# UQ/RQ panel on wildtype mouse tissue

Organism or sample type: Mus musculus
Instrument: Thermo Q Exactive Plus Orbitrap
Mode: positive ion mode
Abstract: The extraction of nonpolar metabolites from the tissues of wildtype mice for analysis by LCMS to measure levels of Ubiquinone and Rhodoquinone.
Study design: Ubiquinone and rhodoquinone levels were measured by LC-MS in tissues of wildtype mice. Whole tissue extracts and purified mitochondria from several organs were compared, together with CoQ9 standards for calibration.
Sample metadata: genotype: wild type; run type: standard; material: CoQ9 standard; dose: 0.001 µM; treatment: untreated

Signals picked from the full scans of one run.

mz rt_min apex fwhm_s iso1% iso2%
676.5 9.71 1.3e4 2 - -
644.7 9.71 1.0e4 2 - -
732.5 9.71 9.9e3 1 - -
638.7 9.71 9.8e3 2 - -
774.6 9.71 2.8e4 2 - -
783.6 9.71 2.6e4 13 - -
890.5 9.71 2.4e4 4 - -
679.6 9.71 1.8e4 1 - -
677.6 9.71 1.6e4 1 - -
716.7 9.71 1.3e4 2 - -
659.7 9.71 1.2e4 1 - -
634.8 9.71 1.2e4 1 - -
654.7 9.71 1.1e4 2 - -
671.7 9.71 9.9e3 1 - -
757.6 9.71 9.1e3 1 - -
701.4 9.71 4.0e4 3 - -
809.6 9.71 2.8e4 5 - -
801.6 9.71 2.7e4 3 61 -
631.8 9.71 2.6e4 1 - -
601.5 9.71 2.3e4 2 22 22
827.6 9.71 1.7e4 22 - -
717.7 9.71 1.6e4 2 - -
719.7 9.71 1.5e4 1 - -
627.9 9.71 1.5e4 2 60 -
625.7 9.71 1.4e4 2 - -
798.6 9.71 1.3e4 3 - -
794.6 9.71 1.2e4 4 - -
616.8 9.71 1.1e4 2 - -
902.5 9.71 1.1e4 1 - -
804.6 9.71 1.1e4 3 - -
805.6 9.71 9.9e3 4 - -
648.7 9.71 3.0e4 1 64 -
647.7 9.71 2.3e4 1 - -
606.8 9.71 2.0e4 1 - -
613.7 9.71 1.8e4 2 - -
706.7 9.71 1.8e4 2 - -
833.6 9.71 1.8e4 4 - -
607.8 9.71 1.7e4 2 53 -
660.7 9.71 1.5e4 2 - -
611.7 9.71 1.4e4 1 - -
659.7 9.71 1.4e4 2 - -
699.7 9.71 1.3e4 2 - -
939.7 9.71 1.2e4 2 - -
779.6 9.71 1.2e4 1 - -
628.7 9.71 1.2e4 2 - -
653.7 9.71 1.1e4 2 - -
694.7 9.71 1.1e4 2 - -
640.7 9.71 9.8e3 1 - -
610.2 9.71 9.6e3 3 - -
609.7 9.71 9.1e3 2 - -
632.8 9.72 4.9e4 1 49 25
622.7 9.72 2.7e4 1 - -
689.7 9.72 2.3e4 2 - -
621.8 9.72 2.2e4 2 36 -
863.7 9.72 2.1e4 2 62 -
680.7 9.72 1.9e4 2 - -
662.7 9.72 1.8e4 1 - -
657.7 9.72 1.7e4 2 - -
821.6 9.72 1.7e4 3 - -
707.7 9.72 1.7e4 2 - -
826.6 9.72 1.6e4 3 - -
830.6 9.72 1.6e4 2 - -
771.6 9.72 1.6e4 3 - -
715.7 9.72 1.5e4 1 - -
846.6 9.72 1.4e4 5 - -
656.7 9.72 1.3e4 2 - -
756.7 9.72 1.3e4 2 - -
726.7 9.72 1.2e4 1 - -
751.5 9.72 1.2e4 2 77 -
641.7 9.72 1.2e4 2 - -
653.7 9.72 1.2e4 2 - -
643.7 9.72 1.2e4 1 - -
675.7 9.72 1.1e4 1 - -
781.6 9.72 1.1e4 3 - -
619.8 9.72 1.1e4 1 - -
646.7 9.72 1.1e4 3 - -
903.6 9.72 1.0e4 2 - -
610.7 9.72 1.0e4 2 - -
839.7 9.72 3.3e4 5 - -
623.7 9.72 2.6e4 2 - -
690.7 9.72 2.3e4 2 - -
635.8 9.72 2.0e4 1 - -
624.7 9.72 1.9e4 2 - -
678.7 9.72 1.9e4 2 - -
692.7 9.72 1.7e4 2 62 -
791.6 9.72 1.7e4 3 - -
725.7 9.72 1.6e4 2 - -
824.6 9.72 1.6e4 3 - -
822.6 9.72 1.5e4 2 - -
700.8 9.72 1.5e4 2 - -
705.7 9.72 1.4e4 2 - -
701.7 9.72 1.3e4 1 - -
856.6 9.72 1.2e4 2 - -
845.6 9.72 1.2e4 2 - -
743.7 9.72 1.2e4 1 - -
627.5 9.72 1.1e4 1 - -
602.8 9.72 1.1e4 1 45 -
620.8 9.72 1.1e4 3 - -
729.5 9.72 1.1e4 2 - -
667.6 9.72 1.0e4 1 - -
755.6 9.72 9.7e3 1 - -
631.8 9.72 3.0e4 1 - -
691.7 9.72 2.3e4 2 - -
677.7 9.72 2.2e4 1 - -
658.0 9.72 2.2e4 2 - -
606.8 9.72 2.0e4 1 - -
828.6 9.72 1.7e4 2 82 -
681.7 9.72 1.4e4 2 - -
764.6 9.72 1.4e4 2 70 -
650.6 9.72 1.3e4 1 - -
726.7 9.72 1.3e4 1 - -
779.6 9.72 1.3e4 2 - -
697.7 9.72 1.2e4 4 - -
844.7 9.72 1.2e4 2 - -
711.7 9.72 1.2e4 2 - -
724.7 9.72 1.2e4 3 - -
655.8 9.72 1.2e4 2 52 -
770.6 9.72 1.2e4 5 - -
780.6 9.72 1.1e4 5 - -
702.7 9.72 1.1e4 3 72 -
665.5 9.72 1.1e4 4 - -
642.7 9.72 1.0e4 2 - -
654.7 9.72 9.6e3 2 - -
601.8 9.72 9.5e3 2 - -
676.7 9.72 2.5e4 2 - -
688.7 9.72 2.4e4 2 - -
658.7 9.72 2.2e4 1 - -
625.8 9.72 2.0e4 1 - -
636.8 9.72 1.9e4 2 - -
797.6 9.72 1.8e4 3 - -
849.6 9.72 1.6e4 2 - -
796.6 9.72 1.5e4 3 - -
699.8 9.72 1.5e4 2 - -
738.7 9.72 1.3e4 2 - -
698.7 9.72 1.3e4 2 - -
693.7 9.72 1.2e4 2 - -
847.6 9.72 1.2e4 3 - -
712.7 9.72 1.2e4 2 - -
831.6 9.72 1.2e4 2 - -
708.7 9.72 1.2e4 2 - -
938.7 9.72 1.2e4 1 - -
753.7 9.72 1.0e4 2 - -
616.6 9.72 9.6e3 3 - -
754.7 9.72 9.6e3 1 - -
723.7 9.72 9.4e3 2 - -
832.6 9.73 2.0e4 2 - -
935.7 9.73 1.8e4 2 - -
647.7 9.73 1.7e4 1 - -
617.8 9.73 1.6e4 2 - -
608.8 9.73 1.6e4 2 - -
661.7 9.73 1.5e4 1 - -
848.6 9.73 1.5e4 3 - -
718.7 9.73 1.4e4 2 - -
629.8 9.73 1.4e4 2 - -
818.6 9.73 1.3e4 5 - -
778.7 9.73 1.3e4 1 - -
621.4 9.73 1.2e4 1 - -
727.7 9.73 1.2e4 2 - -
854.6 9.73 1.2e4 4 - -
873.6 9.73 1.2e4 1 - -
740.7 9.73 1.1e4 2 - -
628.9 9.73 1.0e4 2 - -
736.7 9.73 9.3e3 1 - -
626.8 9.73 2.1e4 2 - -
658.7 9.73 2.0e4 1 - -
843.6 9.73 1.7e4 2 - -
607.8 9.73 1.6e4 3 - -
671.8 9.73 1.6e4 2 - -
604.8 9.73 1.5e4 1 - -
757.7 9.73 1.4e4 2 - -
687.7 9.73 1.3e4 2 - -
729.6 9.73 1.3e4 2 - -
640.7 9.73 1.3e4 2 - -
664.8 9.73 1.2e4 1 - -
662.7 9.73 1.2e4 1 - -
721.7 9.73 1.2e4 2 - -
639.7 9.73 1.1e4 1 - -
682.7 9.73 1.1e4 3 - -
713.7 9.73 1.0e4 1 - -
744.6 9.73 1.0e4 6 - -
615.8 9.73 1.0e4 2 - -
674.7 9.73 1.0e4 2 - -
714.7 9.73 9.6e3 2 - -
665.8 9.73 9.6e3 1 - -
613.8 9.73 9.6e3 1 - -
703.7 9.73 9.5e3 1 - -
707.3 9.73 9.5e3 2 - -
730.2 9.73 9.3e3 2 - -
618.8 9.73 1.7e4 1 - -
820.6 9.73 1.6e4 3 - -
637.7 9.73 1.3e4 1 - -
602.8 9.73 1.3e4 1 - -
709.7 9.73 1.2e4 3 - -
616.8 9.73 1.1e4 2 - -
657.0 9.73 1.0e4 3 - -
650.7 9.73 1.0e4 1 - -
695.7 9.73 9.6e3 2 - -
638.7 9.73 9.6e3 1 - -
895.7 9.73 3.3e4 1 - -
864.6 9.73 1.2e4 3 - -
